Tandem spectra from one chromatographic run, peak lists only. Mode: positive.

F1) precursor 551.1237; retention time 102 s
<peaks>
135.042 : 8
163.039 : 100
164.041 : 12
195.060 : 5
195.088 : 65
231.015 : 9
273.025 : 6
287.110 : 7
387.078 : 5
411.062 : 7
429.073 : 17
</peaks>

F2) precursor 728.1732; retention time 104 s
<peaks>
163.039 : 35
164.043 : 3
215.054 : 3
355.101 : 6
359.079 : 2
377.084 : 100
378.087 : 10
</peaks>

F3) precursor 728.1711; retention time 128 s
<peaks>
163.039 : 38
164.043 : 4
355.102 : 8
374.075 : 3
375.125 : 2
377.085 : 100
378.089 : 12
</peaks>

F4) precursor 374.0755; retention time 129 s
<peaks>
117.034 : 4
124.992 : 2
135.045 : 14
145.028 : 9
163.039 : 100
164.042 : 8
165.046 : 2
181.051 : 2
185.010 : 2
215.051 : 5
231.018 : 2
249.027 : 2
255.015 : 2
273.029 : 7
</peaks>

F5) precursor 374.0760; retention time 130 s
<peaks>
117.031 : 4
135.042 : 10
136.049 : 2
143.000 : 2
145.030 : 9
163.038 : 100
164.042 : 9
189.004 : 2
215.053 : 3
231.017 : 4
249.028 : 3
255.017 : 4
273.030 : 8
359.072 : 2
</peaks>

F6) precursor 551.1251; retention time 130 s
<peaks>
135.045 : 4
145.030 : 6
163.038 : 100
164.041 : 12
195.087 : 69
196.091 : 5
249.029 : 3
273.032 : 7
393.050 : 5
405.070 : 3
411.062 : 16
412.063 : 6
429.072 : 14
430.069 : 4
</peaks>

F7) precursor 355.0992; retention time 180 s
<peaks>
117.036 : 3
123.044 : 3
135.043 : 14
139.039 : 3
141.016 : 3
145.028 : 19
146.034 : 3
159.101 : 11
163.039 : 100
164.042 : 14
177.054 : 23
177.112 : 4
197.013 : 2
257.048 : 2
</peaks>

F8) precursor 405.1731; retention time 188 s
<peaks>
119.048 : 6
139.039 : 23
140.039 : 5
147.044 : 21
151.038 : 30
164.104 : 5
165.053 : 8
175.040 : 8
207.065 : 22
208.071 : 5
230.137 : 7
251.053 : 10
323.194 : 11
405.174 : 100
</peaks>

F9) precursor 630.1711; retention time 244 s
<peaks>
129.055 : 5
153.019 : 12
177.055 : 5
303.086 : 100
304.090 : 18
325.072 : 6
331.069 : 6
331.099 : 12
377.056 : 7
395.065 : 6
419.067 : 3
476.116 : 16
483.111 : 6
521.098 : 3
</peaks>

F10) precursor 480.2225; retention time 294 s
<peaks>
153.056 : 3
159.117 : 5
167.073 : 3
193.084 : 5
204.066 : 7
222.078 : 12
270.147 : 16
284.162 : 17
285.172 : 100
286.177 : 18
288.153 : 3
298.144 : 24
299.144 : 6
316.151 : 11
</peaks>

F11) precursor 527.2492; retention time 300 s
<peaks>
111.041 : 6
131.047 : 17
137.060 : 100
138.062 : 13
145.063 : 5
163.076 : 67
164.079 : 8
175.078 : 3
177.091 : 21
178.090 : 5
231.050 : 4
261.185 : 19
262.189 : 4
368.222 : 6
</peaks>

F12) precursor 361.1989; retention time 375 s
<peaks>
137.059 : 18
138.064 : 7
177.054 : 5
203.066 : 8
301.179 : 17
361.201 : 100
</peaks>

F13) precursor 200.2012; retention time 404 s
<peaks>
56.965 : 3
108.017 : 4
122.036 : 11
127.006 : 14
130.078 : 4
137.059 : 100
138.062 : 7
141.039 : 9
145.018 : 15
145.104 : 9
150.044 : 36
163.026 : 11
197.013 : 4
200.202 : 4
</peaks>

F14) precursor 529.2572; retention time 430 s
<peaks>
281.117 : 15
282.117 : 3
309.111 : 10
339.288 : 6
529.255 : 100
</peaks>

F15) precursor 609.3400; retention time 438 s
<peaks>
137.059 : 12
277.215 : 5
317.209 : 66
318.213 : 9
370.224 : 6
370.728 : 4
373.237 : 5
409.163 : 6
507.235 : 43
508.238 : 15
509.248 : 29
510.250 : 9
607.326 : 100
609.337 : 54
</peaks>

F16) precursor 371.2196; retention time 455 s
<peaks>
122.035 : 8
137.061 : 72
138.063 : 11
139.066 : 5
219.027 : 9
269.141 : 5
283.268 : 5
371.219 : 100
</peaks>

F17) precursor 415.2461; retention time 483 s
<peaks>
137.055 : 11
138.066 : 4
355.224 : 39
356.227 : 8
415.247 : 100
</peaks>

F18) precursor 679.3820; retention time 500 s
<peaks>
137.060 : 100
163.073 : 56
167.068 : 64
177.090 : 20
179.072 : 19
184.073 : 14
189.091 : 19
191.069 : 28
193.084 : 41
215.106 : 15
337.143 : 30
369.170 : 86
370.171 : 15
497.281 : 14
</peaks>

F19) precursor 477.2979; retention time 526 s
<peaks>
229.156 : 3
281.113 : 7
363.180 : 3
477.296 : 100
</peaks>

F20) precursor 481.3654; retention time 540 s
<peaks>
135.115 : 15
137.061 : 37
203.052 : 4
263.200 : 5
479.351 : 5
481.367 : 100
</peaks>

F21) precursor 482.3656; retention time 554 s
<peaks>
137.060 : 8
346.311 : 10
347.313 : 3
464.351 : 2
479.349 : 2
482.363 : 100
</peaks>

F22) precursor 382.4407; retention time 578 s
<peaks>
85.103 : 5
184.073 : 12
203.055 : 6
382.441 : 100
</peaks>

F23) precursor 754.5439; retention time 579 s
<peaks>
178.996 : 6
184.073 : 100
599.434 : 4
751.515 : 8
754.544 : 90
</peaks>

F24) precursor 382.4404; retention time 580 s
<peaks>
178.962 : 5
184.074 : 20
382.442 : 100
</peaks>

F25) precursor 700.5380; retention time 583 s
<peaks>
248.238 : 58
249.238 : 17
250.254 : 15
262.253 : 100
263.255 : 37
280.259 : 17
490.457 : 12
502.463 : 33
503.462 : 13
504.474 : 13
520.468 : 25
521.472 : 12
599.504 : 12
603.533 : 16
</peaks>

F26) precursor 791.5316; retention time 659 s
<peaks>
184.044 : 7
184.073 : 100
185.078 : 6
337.279 : 4
339.285 : 5
601.519 : 5
788.613 : 13
789.553 : 27
791.533 : 45
</peaks>

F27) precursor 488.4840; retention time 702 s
<peaks>
107.088 : 10
109.099 : 6
147.117 : 6
336.324 : 7
346.341 : 8
347.356 : 7
348.361 : 7
352.356 : 17
364.361 : 17
365.355 : 15
485.381 : 17
486.391 : 8
486.473 : 6
488.481 : 100
</peaks>

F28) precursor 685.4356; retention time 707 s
<peaks>
685.436 : 100
</peaks>

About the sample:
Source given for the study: food metagenome
Mass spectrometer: maXis
Study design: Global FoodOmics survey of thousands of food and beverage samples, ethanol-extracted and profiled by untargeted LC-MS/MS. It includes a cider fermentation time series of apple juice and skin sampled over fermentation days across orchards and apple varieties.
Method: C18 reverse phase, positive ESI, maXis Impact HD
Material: beverage
Extract: ethanol-water
Project: GFOP - Food - Plate1-26;28
